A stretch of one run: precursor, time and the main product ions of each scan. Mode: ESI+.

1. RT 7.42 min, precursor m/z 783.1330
top (above 50% of base peak):
184.074
high (15-50%):
642.556 760.583 762.595 764.638
mid (4-15%):
602.577 603.587 641.551 641.577 723.543 760.539 765.615 765.639 765.670
low (below 4%):
125.001 184.097 185.076 236.235 264.266 502.308 577.500 600.511 600.560 723.483 759.624 759.658 760.150 781.023

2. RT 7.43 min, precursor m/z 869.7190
top (above 50% of base peak):
811.662
high (15-50%):
184.073 869.710
low (below 4%):
793.651 811.581

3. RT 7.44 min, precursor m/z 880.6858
top (above 50% of base peak):
822.633
high (15-50%):
880.688
mid (4-15%):
184.073

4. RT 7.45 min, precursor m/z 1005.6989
top (above 50% of base peak):
811.661
high (15-50%):
1005.688
mid (4-15%):
184.073 811.590
low (below 4%):
810.595

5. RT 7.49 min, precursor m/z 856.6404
top (above 50% of base peak):
856.638
high (15-50%):
184.073 798.627
low (below 4%):
185.075 797.620

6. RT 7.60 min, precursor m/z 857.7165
top (above 50% of base peak):
799.656
high (15-50%):
184.073
low (below 4%):
798.632

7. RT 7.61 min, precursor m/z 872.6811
top (above 50% of base peak):
814.628
high (15-50%):
872.676
mid (4-15%):
184.073

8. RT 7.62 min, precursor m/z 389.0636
top (above 50% of base peak):
195.036
high (15-50%):
116.969 371.054
mid (4-15%):
389.063
low (below 4%):
134.979 152.990 329.007

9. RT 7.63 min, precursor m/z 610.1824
top (above 50% of base peak):
355.070 610.181
high (15-50%):
575.501
mid (4-15%):
221.084 266.999 281.051 313.273 337.273 339.289 400.983 415.037
low (below 4%):
73.048 147.066 207.032 263.239 285.010 299.061 311.258 326.965 339.038 341.017 371.099 489.053 577.128 593.159 593.514

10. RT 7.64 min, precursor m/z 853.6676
top (above 50% of base peak):
853.662
high (15-50%):
795.605
mid (4-15%):
184.073 670.605 794.599
low (below 4%):
185.076 615.481 793.521 793.625 794.519 794.548 805.612 823.609 850.906

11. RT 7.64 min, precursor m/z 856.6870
top (above 50% of base peak):
798.631
mid (4-15%):
184.073
low (below 4%):
796.628

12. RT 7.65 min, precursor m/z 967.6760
top (above 50% of base peak):
773.646
high (15-50%):
967.669
mid (4-15%):
184.073
low (below 4%):
755.634

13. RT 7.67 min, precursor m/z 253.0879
top (above 50% of base peak):
116.968 195.036
high (15-50%):
59.063
mid (4-15%):
134.978 253.089
low (below 4%):
88.939 114.954 152.990

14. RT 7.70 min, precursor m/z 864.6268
top (above 50% of base peak):
864.639
high (15-50%):
806.562
mid (4-15%):
184.073
low (below 4%):
681.580 782.552 805.615 806.650

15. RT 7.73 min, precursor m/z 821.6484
top (above 50% of base peak):
821.643
high (15-50%):
762.571
mid (4-15%):
638.579 763.595
low (below 4%):
184.073

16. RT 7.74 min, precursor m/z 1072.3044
top (above 50% of base peak):
1072.302
high (15-50%):
355.066
mid (4-15%):
281.053 371.100 429.088 445.120 503.110 1037.256
low (below 4%):
221.084 223.061 266.996 295.101 297.081 299.054 341.018 359.023 369.121 415.039 519.135 577.126 593.163 630.622 799.183 1021.229 1037.318

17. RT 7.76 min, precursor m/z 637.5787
top (above 50% of base peak):
602.520
high (15-50%):
337.273 338.277 339.289 340.293 620.529
low (below 4%):
263.236 264.239 528.481 601.521

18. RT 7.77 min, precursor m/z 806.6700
top (above 50% of base peak):
748.616
high (15-50%):
184.073
low (below 4%):
385.270 386.278 387.281 421.323 586.593 604.610 665.575 777.103 787.675 788.648

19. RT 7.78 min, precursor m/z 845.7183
top (above 50% of base peak):
787.663
high (15-50%):
184.074
mid (4-15%):
845.713
low (below 4%):
769.654

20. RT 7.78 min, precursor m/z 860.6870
top (above 50% of base peak):
802.625
mid (4-15%):
184.073
low (below 4%):
677.526 788.643 801.629 801.681 802.736 809.628 830.641 835.641

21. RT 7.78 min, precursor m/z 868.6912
top (above 50% of base peak):
810.594
mid (4-15%):
184.073
low (below 4%):
838.637

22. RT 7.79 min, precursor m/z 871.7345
top (above 50% of base peak):
813.677
high (15-50%):
184.073
mid (4-15%):
871.730
low (below 4%):
795.668

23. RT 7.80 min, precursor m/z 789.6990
top (above 50% of base peak):
184.074
high (15-50%):
185.077
mid (4-15%):
186.078 771.658
low (below 4%):
86.098 125.000 787.126

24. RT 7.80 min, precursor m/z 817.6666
top (above 50% of base peak):
184.073 759.567
high (15-50%):
185.076 186.077
mid (4-15%):
187.082 626.583 750.575 758.573 759.654 799.672 809.651 813.683
low (below 4%):
125.000 638.586 782.639 799.643 800.646 800.674 814.679 815.065

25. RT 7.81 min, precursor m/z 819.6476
top (above 50% of base peak):
761.584
high (15-50%):
184.072
mid (4-15%):
586.594 604.600 612.602 630.618 760.610 790.108 817.023
low (below 4%):
185.076 517.880 604.625 634.574 636.626 640.604 760.580 787.678

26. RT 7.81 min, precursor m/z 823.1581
top (above 50% of base peak):
184.074 809.635 810.657
high (15-50%):
626.572 652.601 653.608 750.568 751.583 764.592 776.592 777.580 809.665 823.156
mid (4-15%):
125.001 185.077 627.588 652.583 751.553 763.587 810.622 813.710 814.673 815.695 819.644
low (below 4%):
146.988 630.606 652.559 815.644

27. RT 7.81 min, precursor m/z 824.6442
top (above 50% of base peak):
824.646
high (15-50%):
184.073 813.679
mid (4-15%):
776.587
low (below 4%):
652.596 814.677

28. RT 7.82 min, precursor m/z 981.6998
top (above 50% of base peak):
787.665
high (15-50%):
981.688
mid (4-15%):
184.073
low (below 4%):
787.593

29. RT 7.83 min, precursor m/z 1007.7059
top (above 50% of base peak):
813.678
high (15-50%):
1007.705
mid (4-15%):
184.073

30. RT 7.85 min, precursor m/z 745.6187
top (above 50% of base peak):
604.601 745.609
high (15-50%):
586.590
mid (4-15%):
184.073 264.266 727.603
low (below 4%):
236.237 364.346 364.361 604.541 684.556 684.576

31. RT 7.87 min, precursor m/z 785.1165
top (above 50% of base peak):
184.073
high (15-50%):
766.649
mid (4-15%):
264.268 604.599 605.601 622.604 750.567 767.645 782.562
low (below 4%):
86.098 125.001 185.077 252.270 265.272 586.585 601.507 626.575 643.593 759.581 760.574 760.618 767.611 780.542 781.575 781.612 782.589 783.115 783.155

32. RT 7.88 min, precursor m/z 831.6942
top (above 50% of base peak):
773.632
high (15-50%):
184.073
low (below 4%):
185.076 385.275 386.277 446.338 447.337 690.585 728.527 772.617

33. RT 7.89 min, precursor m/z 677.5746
top (above 50% of base peak):
677.581
high (15-50%):
59.063
mid (4-15%):
579.541
low (below 4%):
184.074 399.324

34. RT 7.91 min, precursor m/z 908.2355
top (above 50% of base peak):
850.662 908.234
mid (4-15%):
184.074 355.069 371.100 429.086 445.119 849.655
low (below 4%):
223.063 266.998 281.050 297.082 341.016 503.107 519.138

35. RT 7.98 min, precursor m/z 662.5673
top (above 50% of base peak):
627.529 645.537 662.565
high (15-50%):
339.291 363.286
mid (4-15%):
289.246 313.283 335.256 337.273 644.587
low (below 4%):
121.106 123.117 147.111 161.132 169.092 265.256 265.266 271.232 271.249 315.282 339.319 361.269 363.262 365.302 389.296 389.315 571.501 644.615

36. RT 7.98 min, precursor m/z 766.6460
top (above 50% of base peak):
766.648
mid (4-15%):
264.267 586.583
low (below 4%):
184.075 195.035 196.038 236.239 250.248 252.260 282.275 282.293 444.329 574.591 581.547 588.593 604.591 604.620 625.509 707.505

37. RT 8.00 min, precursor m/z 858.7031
top (above 50% of base peak):
800.648
high (15-50%):
858.693
mid (4-15%):
184.074

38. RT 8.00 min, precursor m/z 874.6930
top (above 50% of base peak):
816.645
high (15-50%):
184.073
low (below 4%):
185.074 601.515 689.641 815.581 815.682

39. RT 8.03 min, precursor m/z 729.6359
top (above 50% of base peak):
729.629
mid (4-15%):
59.063
low (below 4%):
184.075 296.203 337.270 338.275 455.361 521.412 524.473 552.496 566.527 588.481 607.457 609.469 611.852 614.585 669.438 669.475 669.496 670.490 671.497 671.512 693.487 712.469 712.514

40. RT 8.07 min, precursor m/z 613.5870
top (above 50% of base peak):
578.519
high (15-50%):
313.274 314.277 339.289 340.293
mid (4-15%):
596.531
low (below 4%):
265.252 266.256 576.665 577.515

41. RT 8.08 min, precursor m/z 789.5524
top (above 50% of base peak):
184.073
high (15-50%):
195.036
mid (4-15%):
185.075
low (below 4%):
116.969 125.001 186.076 787.122

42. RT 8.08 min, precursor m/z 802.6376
top (above 50% of base peak):
184.073
high (15-50%):
185.076
mid (4-15%):
125.000 784.670 800.101
low (below 4%):
86.098

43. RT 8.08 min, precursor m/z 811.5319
top (above 50% of base peak):
793.671
high (15-50%):
184.073 217.018 617.508 631.618 811.541
mid (4-15%):
262.251 263.257 264.267 613.601 628.597 630.613 649.632 752.585
low (below 4%):
185.077 265.269 601.608 612.601 615.642 628.561 648.621 670.614 751.577 752.525 792.659 801.682 802.681 809.661

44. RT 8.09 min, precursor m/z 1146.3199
top (above 50% of base peak):
1146.322
mid (4-15%):
355.069 371.101 429.087 445.117 503.105 1111.282
low (below 4%):
221.083 223.062 266.999 281.051 297.082 299.059 341.018 415.034 519.135 550.623 550.639 551.630 577.122 651.145 741.189 873.190 876.674 889.225 1095.244

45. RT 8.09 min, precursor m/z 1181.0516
top (above 50% of base peak):
551.501 577.515 612.550
high (15-50%):
313.271 339.291 586.534 1181.041
mid (4-15%):
569.509 595.530
low (below 4%):
355.078 369.350 578.196 586.475 612.643 612.994 801.677 802.694 831.650 832.147 870.668 883.141 1145.815 1163.807

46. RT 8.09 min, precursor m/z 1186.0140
top (above 50% of base peak):
617.507
high (15-50%):
591.491 1186.011
low (below 4%):
615.506

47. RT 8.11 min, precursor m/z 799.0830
top (above 50% of base peak):
184.073 780.662
high (15-50%):
217.019 264.271 411.051 618.618 781.675
mid (4-15%):
125.003 282.280 600.588 605.119 619.614 636.625
low (below 4%):
185.065 278.290 788.681

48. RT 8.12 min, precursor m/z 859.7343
top (above 50% of base peak):
801.678
high (15-50%):
184.074
mid (4-15%):
859.730

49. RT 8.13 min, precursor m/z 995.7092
top (above 50% of base peak):
801.679
high (15-50%):
995.704
mid (4-15%):
184.073

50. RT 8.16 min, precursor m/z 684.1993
top (above 50% of base peak):
684.199
high (15-50%):
341.017 429.087
mid (4-15%):
221.084 355.069
low (below 4%):
73.049 147.065 207.032 225.043 266.999 281.051 295.102 324.987 359.027 400.982 415.037 445.119 475.003 489.053 651.141 682.004

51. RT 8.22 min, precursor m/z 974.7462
top (above 50% of base peak):
632.628 956.729 974.738
mid (4-15%):
264.267 614.618 650.639 780.544 794.681
low (below 4%):
282.278 602.620 616.633 812.683 914.619 916.656

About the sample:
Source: Homo sapiens
Material: fasted plasma
Method: positive mode QTOF
Clinical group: bipolar disorder (type I)
Study: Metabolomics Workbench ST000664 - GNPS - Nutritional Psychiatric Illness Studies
